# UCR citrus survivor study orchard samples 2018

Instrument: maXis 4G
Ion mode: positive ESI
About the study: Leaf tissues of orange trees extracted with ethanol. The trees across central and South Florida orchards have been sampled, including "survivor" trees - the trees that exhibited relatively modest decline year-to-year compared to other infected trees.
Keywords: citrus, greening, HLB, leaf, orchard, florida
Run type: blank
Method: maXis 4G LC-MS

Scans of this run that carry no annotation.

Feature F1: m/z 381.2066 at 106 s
large (above 50% of base peak): 313.1432, 371.1080 | medium (10-50%): 175.0403, 201.0526, 215.0302, 229.0793, 248.0614, 251.0675, 257.0678, 259.0917, 266.0695, 271.1076, 275.0709, 276.9884, 303.0501, 314.1473 | small (below 10%): 95.0156, 161.1313, 185.0604, 189.0667, 196.9965, 203.0436, 211.0754, 282.0924, 285.0365, 309.0838, 379.1204, 381.2059

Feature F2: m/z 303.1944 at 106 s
large (above 50% of base peak): 290.0797 | medium (10-50%): 81.0305, 201.1580, 229.0873, 245.1180, 259.0960, 272.0612, 279.0591, 281.0760, 282.0700 | small (below 10%): 109.0995, 119.0821, 149.0563, 164.1400, 176.0413, 185.0604, 210.1305, 211.0818, 213.0923, 223.0941, 227.0634, 229.0437, 243.1719, 255.0543, 263.0659, 267.1084, 281.2613, 289.8411

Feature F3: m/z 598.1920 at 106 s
large (above 50% of base peak): 229.0838, 243.1715, 266.0698, 345.2418, 371.1039, 484.1506 | medium (10-50%): 125.0575, 163.1497, 183.0980, 221.1872, 243.0989, 259.0978, 264.0720, 267.0718, 274.0845, 281.0743, 283.0885, 285.0398, 295.1018, 303.0498, 362.1021, 369.0981, 370.1295, 376.1676, 379.1248, 380.1145, 387.1125, 484.1192

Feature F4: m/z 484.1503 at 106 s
large (above 50% of base peak): 259.0968 | medium (10-50%): 229.0515, 229.0858 | small (below 10%): 189.0572, 205.0490, 217.0493, 227.0714, 230.0875, 243.1062, 251.0676, 252.0702, 260.0976, 379.0956

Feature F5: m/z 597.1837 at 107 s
large (above 50% of base peak): 229.0893, 350.1483, 369.1114, 370.1081, 378.1174, 405.1278, 485.1581 | medium (10-50%): 164.1490, 201.0538, 213.0542, 228.0910, 257.0630, 266.0659, 273.0758, 274.0842, 327.0754, 327.1614, 331.0276, 337.1032, 349.1430, 369.0800, 369.2639, 380.1088, 387.1022, 477.1443, 483.1372, 484.1391, 511.0826

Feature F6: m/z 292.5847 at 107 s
large (above 50% of base peak): 251.0687 | medium (10-50%): 252.0712, 269.0794

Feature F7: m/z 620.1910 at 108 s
large (above 50% of base peak): 147.1187, 229.0473, 229.0884, 259.0970, 282.0829, 296.0809, 347.0590, 369.0810, 377.1089, 393.2949, 394.1341, 401.1112, 413.9734, 507.1467 | medium (10-50%): 141.0247, 159.1156, 168.0560, 173.1396, 187.0400, 247.0580, 272.0735, 281.0735, 309.0196, 319.0208, 324.0542, 353.0859, 393.1040, 540.0316

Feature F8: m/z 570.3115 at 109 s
large (above 50% of base peak): 243.1729, 345.2397 | medium (10-50%): 81.0307, 125.0589, 327.1567, 346.2440 | small (below 10%): 107.0844, 163.1498, 183.0997, 229.0878, 244.1725, 251.0697

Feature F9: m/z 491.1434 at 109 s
large (above 50% of base peak): 265.0840 | medium (10-50%): 251.0686, 259.0985, 260.0995, 266.0860, 267.1008 | small (below 10%): 229.0855, 230.0890, 243.0998, 245.1188, 386.1069, 395.1122

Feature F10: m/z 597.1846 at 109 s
large (above 50% of base peak): 213.0550, 229.0833, 349.1432, 369.1065, 370.0844 | medium (10-50%): 242.9790, 257.0658, 275.0706, 317.0788, 345.2385, 350.1399, 361.2254, 368.0950, 371.0997, 372.1124, 378.1161, 379.0899, 380.1112, 384.0999, 387.0529, 391.0983, 472.3337, 483.1625, 483.6642, 484.1260, 485.1282, 511.0769, 597.1902

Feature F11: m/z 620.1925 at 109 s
large (above 50% of base peak): 289.0935, 369.9923, 384.1196, 386.1143, 401.1131 | medium (10-50%): 81.0304, 123.9934, 132.9875, 135.0015, 143.0253, 203.1730, 213.0615, 216.0780, 229.0843, 243.0638, 259.1031, 259.1604, 264.0695, 266.0722, 271.0524, 285.0405, 290.0571, 290.9277, 343.0389, 393.9719, 410.1394, 492.1427, 506.1414

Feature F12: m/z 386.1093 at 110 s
large (above 50% of base peak): 243.1723, 345.2438 | medium (10-50%): 133.0993, 147.1169, 183.0165, 195.0584, 213.0562, 229.0825, 233.0004, 246.9667, 249.0636, 266.0706, 271.0271, 273.0798, 279.0781, 285.0428, 290.0835, 297.0945, 303.0294, 306.0479, 327.1535, 337.2062, 346.2482, 361.0616, 362.0569, 372.0938, 373.1017, 379.0672

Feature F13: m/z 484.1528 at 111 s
large (above 50% of base peak): 259.0966 | medium (10-50%): 229.0844, 260.1015 | small (below 10%): 189.0547, 205.0502, 213.0554, 217.0499, 227.0680, 229.0493, 243.0986, 251.0691, 252.0706, 253.0764, 369.1158, 379.1176

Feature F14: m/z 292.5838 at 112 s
large (above 50% of base peak): 251.0680 | medium (10-50%): 252.0720, 269.0776

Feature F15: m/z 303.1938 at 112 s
large (above 50% of base peak): 281.0750, 290.0792 | medium (10-50%): 149.0586, 167.0333, 177.0602, 203.0696, 210.0680, 213.0532, 214.0613, 215.0563, 229.0865, 243.1672, 245.1214, 251.9771, 253.1174, 259.0990, 260.1050, 267.0309, 272.0768, 273.0820, 275.0598, 280.1539, 283.0062, 285.0446, 285.9671, 291.0853, 293.0919, 303.1928

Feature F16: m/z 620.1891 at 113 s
large (above 50% of base peak): 147.1173, 186.0650, 204.1870, 245.9361, 248.9109, 281.0780, 361.2197, 393.2962, 401.1090 | medium (10-50%): 179.9988, 203.0713, 229.0396, 229.0876, 230.0516, 239.9479, 243.8193, 259.0989, 263.0667, 265.0779, 275.0817, 345.0985, 345.2277, 361.0643, 375.6673, 404.1251, 415.2827, 452.1480, 540.0152

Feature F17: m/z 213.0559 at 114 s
large (above 50% of base peak): 84.9579, 111.9867, 125.9870, 143.9965, 170.0408, 185.0576, 186.8746 | medium (10-50%): 93.0699, 122.1040, 131.9306, 152.0348, 168.0260, 168.0622, 169.0625, 170.0713, 172.9531, 180.0074, 182.0790, 184.0565, 190.0663, 199.0366

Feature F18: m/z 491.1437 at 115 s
large (above 50% of base peak): 265.0850 | medium (10-50%): 229.0855, 243.1018, 251.0694, 259.0972, 260.1005, 266.0877, 267.1006 | small (below 10%): 245.1185, 269.0797, 272.0757, 386.1063

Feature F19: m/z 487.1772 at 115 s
large (above 50% of base peak): 259.0977 | medium (10-50%): 229.0869, 243.1016, 260.0992 | small (below 10%): 189.0543, 201.0560, 205.0501, 217.0493, 229.0500, 230.0885

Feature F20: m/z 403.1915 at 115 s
large (above 50% of base peak): 229.0860, 266.0699, 371.1054 | medium (10-50%): 80.9486, 82.9475, 158.0565, 159.0299, 165.0496, 189.0568, 221.0354, 228.0731, 243.0626, 257.0623, 258.0592, 263.7543, 289.7774, 299.0292, 334.1156, 335.1284, 343.2292, 371.0710, 371.2489, 372.0959, 385.0907, 393.1131, 394.1338, 401.1167, 401.2276

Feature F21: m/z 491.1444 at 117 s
large (above 50% of base peak): 265.0840 | medium (10-50%): 229.0874, 251.0692, 259.0989, 260.0999, 266.0861, 267.0989 | small (below 10%): 230.0897, 243.1038, 245.1184, 261.1004, 386.1070, 395.1124

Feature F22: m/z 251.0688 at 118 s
large (above 50% of base peak): 251.0684 | small (below 10%): 150.9642, 166.0842, 181.1370, 194.0876, 195.0434, 195.0721, 205.0799, 219.0829, 238.0910, 243.0909, 249.2941

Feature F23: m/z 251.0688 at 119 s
large (above 50% of base peak): 251.0702 | small (below 10%): 99.0800, 107.0829, 113.0626, 133.0651, 153.0533, 181.0674, 192.0323, 195.0639, 204.1127, 206.9821, 209.0612, 215.1285, 221.2204

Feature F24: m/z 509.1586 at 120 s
large (above 50% of base peak): 281.0800 | medium (10-50%): 251.0691, 265.0847, 282.0829, 299.0904 | small (below 10%): 252.0714, 269.0789

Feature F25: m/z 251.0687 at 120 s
large (above 50% of base peak): 251.0680 | small (below 10%): 125.0506, 130.9648, 143.0257, 146.9962, 160.8183, 173.0966, 195.0348, 195.0646, 196.0674, 198.1220, 203.0648, 204.0556, 209.0811, 218.0023

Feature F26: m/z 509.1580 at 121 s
large (above 50% of base peak): 281.0792 | medium (10-50%): 251.0696, 265.0825, 269.0796, 282.0831, 299.0899 | small (below 10%): 252.0707, 283.0828, 300.0918

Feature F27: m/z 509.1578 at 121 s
large (above 50% of base peak): 251.0683, 281.0795 | medium (10-50%): 265.0839, 282.0822, 299.0888 | small (below 10%): 252.0699, 269.0810

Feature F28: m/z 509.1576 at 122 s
large (above 50% of base peak): 281.0783 | medium (10-50%): 251.0675, 252.0728, 265.0862, 269.0786, 282.0831, 299.0903 | small (below 10%): 267.0993

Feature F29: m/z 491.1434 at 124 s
large (above 50% of base peak): 265.0852 | medium (10-50%): 229.0851, 251.0693, 259.0959, 260.1013 | small (below 10%): 230.0903, 243.1024, 245.1187, 266.0883, 267.0985, 378.1004, 386.1101

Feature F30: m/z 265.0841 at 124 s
large (above 50% of base peak): 265.0813 | small (below 10%): 101.0631, 121.0157, 127.0740, 129.0683, 131.0464, 134.0547, 141.0263, 145.0150, 149.0973, 159.0366, 165.0176, 176.9626, 177.0412, 184.0871, 195.0496, 230.0566, 232.0750, 241.0248, 243.0678, 244.1000, 247.0966, 252.0739, 253.0112, 253.1124, 255.0727, 258.9594, 260.0990

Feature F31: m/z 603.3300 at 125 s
large (above 50% of base peak): 345.2412 | medium (10-50%): 81.0310, 125.0579, 243.1729, 281.0794, 346.2458, 349.1432 | small (below 10%): 133.1038, 163.1509, 229.0851, 244.1742, 259.0967, 263.0676, 264.0739, 266.0716, 386.1060, 395.1180, 491.1323, 492.1432

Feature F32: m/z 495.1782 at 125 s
large (above 50% of base peak): 265.0845 | medium (10-50%): 251.0699, 266.0877, 267.1006 | small (below 10%): 252.0714, 268.1030, 269.0831, 285.1131

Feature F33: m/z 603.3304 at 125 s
large (above 50% of base peak): 345.2414 | medium (10-50%): 81.0311, 125.0575, 243.1737, 281.0818, 346.2439, 349.1419, 386.1104 | small (below 10%): 143.0668, 163.1459, 183.1012, 213.0521, 244.1736, 345.2051, 373.1183, 491.1434, 492.1474

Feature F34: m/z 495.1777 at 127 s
large (above 50% of base peak): 265.0840 | medium (10-50%): 251.0685, 266.0872, 267.0980 | small (below 10%): 268.1055, 269.0823

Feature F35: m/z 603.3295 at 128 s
large (above 50% of base peak): 345.2398, 349.1428 | medium (10-50%): 81.0313, 125.0567, 243.1730, 346.2395, 386.1078 | small (below 10%): 213.0551, 229.0855, 244.1771, 248.0634, 259.0963, 265.0882, 272.0698, 280.1361, 281.0736, 281.0996, 282.0714, 327.1636, 350.1507, 377.1079, 387.1105, 393.1441, 395.1084, 491.1418

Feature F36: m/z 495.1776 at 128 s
large (above 50% of base peak): 265.0837 | medium (10-50%): 251.0688, 266.0876, 267.0991 | small (below 10%): 268.1013, 269.0808

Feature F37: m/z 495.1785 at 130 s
large (above 50% of base peak): 265.0847 | medium (10-50%): 251.0685, 266.0875, 267.0996 | small (below 10%): 252.0714, 268.1019, 269.0779, 285.1092

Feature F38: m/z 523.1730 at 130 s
large (above 50% of base peak): 265.0843 | medium (10-50%): 267.0984, 281.0808, 299.0891, 405.1240 | small (below 10%): 229.0880, 245.1135, 259.0987, 266.0934, 268.1078, 282.0843, 283.0883, 291.0565, 315.1046, 387.1103

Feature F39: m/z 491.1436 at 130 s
large (above 50% of base peak): 265.0830 | medium (10-50%): 243.1015, 251.0695, 259.0967, 260.1030, 266.0858, 267.0999 | small (below 10%): 229.0522, 229.0857, 230.0895, 245.1174, 261.1062, 386.1077

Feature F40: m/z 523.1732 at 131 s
large (above 50% of base peak): 265.0841, 281.0788 | medium (10-50%): 267.0964, 299.0902 | small (below 10%): 203.1832, 229.0952, 245.1178, 259.0971, 260.0954, 266.0827, 268.1068, 282.0781, 285.1082, 371.1071, 405.1163, 411.1465, 521.1344

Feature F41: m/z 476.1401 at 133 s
large (above 50% of base peak): 251.0682 | medium (10-50%): 229.0866, 245.1164, 269.0794 | small (below 10%): 230.0898, 252.0730, 371.1058

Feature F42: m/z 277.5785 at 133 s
large (above 50% of base peak): 257.0674, 266.0725, 275.0747 | medium (10-50%): 95.0168, 152.0524, 155.0956, 172.0336, 186.0333, 187.0353, 200.9165, 211.0789, 213.0545, 214.0666, 220.1734, 227.0634, 229.0823, 234.9695, 235.0471, 237.0493, 244.0647, 247.0621, 249.0177, 250.0155, 254.0532, 256.0445, 259.1040, 261.0784, 267.0488

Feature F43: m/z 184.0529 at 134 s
large (above 50% of base peak): 141.9577, 161.0362, 170.0418, 182.0492 | medium (10-50%): 97.9710, 99.9482, 102.9463, 106.0238, 109.1003, 113.9623, 114.9341, 115.9654, 125.0969, 127.0940, 130.9668, 141.0385, 143.0740, 152.0287, 156.1338, 157.0670, 158.1530, 159.9713, 162.0379, 165.0707, 168.0575, 173.0434, 175.0422, 177.0470

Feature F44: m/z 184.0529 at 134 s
large (above 50% of base peak): 97.9686, 143.0258, 161.0340, 170.0406 | medium (10-50%): 115.9628, 123.0829, 125.0589, 128.0618, 133.0421, 141.9568, 144.0539, 146.9623, 151.0397, 152.0337, 153.0679, 155.0851, 156.0898, 156.1434, 157.0297, 158.0664, 159.9699, 160.0165, 167.0719, 171.0409, 171.0639, 173.0422, 178.0572, 179.0458

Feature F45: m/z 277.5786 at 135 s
large (above 50% of base peak): 266.0674 | medium (10-50%): 143.0212, 163.0793, 178.9679, 185.0711, 186.0941, 200.9854, 205.0829, 213.0572, 219.0627, 229.0851, 231.9381, 249.0794, 256.0795, 258.0784, 259.0978, 260.0998, 265.0515, 266.2248, 273.0821, 274.0881, 275.0777 | small (below 10%): 86.9063, 211.0776, 232.0578, 258.0299, 271.0103, 274.1937

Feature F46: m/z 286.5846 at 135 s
large (above 50% of base peak): 229.0879, 275.0759 | medium (10-50%): 211.0755, 248.0586, 257.0673, 266.0719 | small (below 10%): 98.0603, 128.0085, 140.0582, 152.0578, 160.0432, 161.0335, 162.0121, 170.0384, 175.0461, 187.0720, 194.0540, 214.0633, 220.9325, 241.1444, 253.0627, 258.9680, 265.0896, 273.0571, 276.0816, 283.0495, 283.0906, 285.0427

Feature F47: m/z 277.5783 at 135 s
large (above 50% of base peak): 213.0551, 229.0850, 257.0718, 265.0525, 266.0709, 275.0753 | medium (10-50%): 85.0640, 134.0217, 143.0462, 157.0639, 159.0357, 161.0369, 183.0130, 189.9704, 201.0531, 214.0595, 219.0981, 235.9911, 243.0001, 248.0059, 248.9507, 259.0948, 264.0693, 272.0513, 273.0767, 273.7073, 274.0788, 276.0734

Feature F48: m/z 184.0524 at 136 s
large (above 50% of base peak): 141.9593, 152.0294, 159.9700, 170.0414 | medium (10-50%): 95.0482, 97.9679, 113.9607, 118.9417, 123.0202, 123.0898, 128.0697, 131.9729, 133.9817, 134.0217, 141.0714, 143.0219, 144.0283, 150.0178, 153.0608, 155.0846, 159.0432, 161.0388, 167.0903, 167.8741, 173.0432, 178.0560, 181.1605, 182.0504

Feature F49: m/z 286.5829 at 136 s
large (above 50% of base peak): 229.0873, 266.0716, 275.0768 | medium (10-50%): 159.0445, 161.0400, 175.0375, 213.0561, 230.0968, 257.0658, 267.0311, 285.0455 | small (below 10%): 111.1175, 129.0679, 155.0834, 163.0304, 165.0649, 171.0123, 184.0769, 185.0427, 189.0456, 201.0959, 218.0220, 227.0811, 230.0677, 257.2502, 258.0663, 262.8831, 283.0740

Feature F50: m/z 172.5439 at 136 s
large (above 50% of base peak): 132.0030, 150.0106, 170.0417 | medium (10-50%): 83.0861, 84.9601, 91.0493, 104.0097, 109.0635, 119.0149, 122.0307, 126.0693, 127.0633, 128.0645, 133.0084, 134.0221, 147.0413, 148.0302, 158.0692, 159.0701, 161.0357, 166.9763 | small (below 10%): 83.0463, 149.9849

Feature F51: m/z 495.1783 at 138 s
large (above 50% of base peak): 265.0843 | medium (10-50%): 251.0670, 266.0862, 267.0996, 268.1030 | small (below 10%): 252.0749, 269.0753
